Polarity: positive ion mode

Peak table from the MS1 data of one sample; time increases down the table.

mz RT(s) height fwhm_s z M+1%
456.054 57 1.5e1 4 - -
160.101 57 1.2e1 3 - -
308.092 57 3.4e1 3 - -
838.144 57 2.8e1 2 - -
106.054 57 2.0e1 4 - -
673.167 58 2.0e1 3 - -
102.053 58 1.8e1 2 - -
674.074 58 1.5e1 4 - -
1201.243 59 1.8e1 5 - -
889.050 59 1.3e1 4 - -
433.009 60 2.1e1 5 - -
531.057 60 3.1e1 3 - -
174.892 60 1.7e1 3 - -
203.051 60 8.1e0 5 - -
995.056 61 1.2e1 4 - -
369.910 61 9.1e0 5 - -
134.044 62 1.6e1 7 - -
363.009 63 1.4e1 6 - -
143.038 63 1.0e1 2 - -
348.077 64 2.3e1 4 - -
334.975 64 1.9e1 6 - -
487.053 64 1.1e1 4 - -
193.923 64 7.1e0 4 - -
172.967 64 6.1e0 4 - -
333.970 65 1.0e1 5 - -
105.110 65 6.7e0 4 - -
114.974 65 6.4e0 5 - -
277.034 65 4.7e1 8 - -
158.968 65 1.7e1 2 - -
143.031 66 1.0e1 4 - -
102.058 66 7.1e0 4 - -
205.952 66 2.9e1 5 - -
113.967 66 2.4e1 9 - -
177.958 67 1.5e1 5 - -
116.069 67 1.5e1 4 - -
130.966 67 1.3e1 4 - -
362.997 68 2.9e1 6 - -
139.033 68 1.6e1 9 - -
128.955 70 2.9e1 5 - -
158.966 70 2.2e1 3 - -
277.120 70 1.2e1 4 - -
184.074 70 6.1e0 4 - -
495.011 70 1.4e1 4 - -
202.952 70 7.1e0 6 - -
276.117 71 3.7e1 5 - -
337.076 71 7.1e0 3 - -
215.968 71 7.1e0 4 - -
128.036 71 6.1e0 4 - -
113.964 72 2.9e1 6 - -
101.026 72 8.1e0 5 - -
115.041 73 1.8e1 4 - -
396.036 73 1.8e1 6 - -
141.960 74 4.7e1 10 - -
277.104 75 2.8e1 3 - -
128.072 75 7.4e0 2 - -
145.055 75 7.1e0 5 - -
111.029 76 8.1e0 3 - -
383.079 76 9.1e0 5 - -
241.974 77 1.2e1 8 - -
127.041 78 1.2e1 6 - -
136.062 78 3.5e1 4 - -
112.051 78 2.6e1 3 - -
101.024 78 1.6e1 3 - -
138.057 78 9.2e0 4 - -
287.958 78 7.1e0 4 - -
107.957 78 6.1e0 6 - -
146.093 79 4.4e1 3 - -
364.067 79 4.8e1 5 - -
124.038 79 1.8e1 4 - -
189.037 80 2.3e1 4 - -
135.945 80 7.1e0 8 - -
113.966 80 3.4e1 13 - -
148.067 80 1.9e1 3 - -
115.041 80 1.4e1 7 - -
158.963 81 4.2e1 13 - -
128.952 81 2.7e1 15 - -
157.013 81 1.3e1 5 - -
102.089 81 8.1e0 4 - -
166.996 81 7.4e0 3 - -
113.025 82 1.9e1 3 - -
303.965 83 1.1e1 5 - -
118.945 83 8.1e0 4 - -
145.927 83 7.1e0 4 - -
186.013 84 8.5e0 4 - -
141.962 84 4.7e1 13 - -
117.935 84 9.1e0 5 - -
307.029 85 1.7e1 2 - -
269.978 85 1.4e1 4 - -
127.042 85 6.1e0 4 - -
329.932 85 7.1e0 4 - -
269.968 86 2.3e1 4 - -
195.948 86 6.1e0 5 - -
104.055 86 3.8e1 3 - -
281.049 87 6.1e0 4 - -
115.042 88 7.5e0 5 - -
443.958 88 3.4e1 4 - -
212.947 88 1.4e1 3 - -
127.036 88 6.8e0 7 - -
463.987 89 4.6e1 3 - -
673.179 89 1.3e1 3 - -
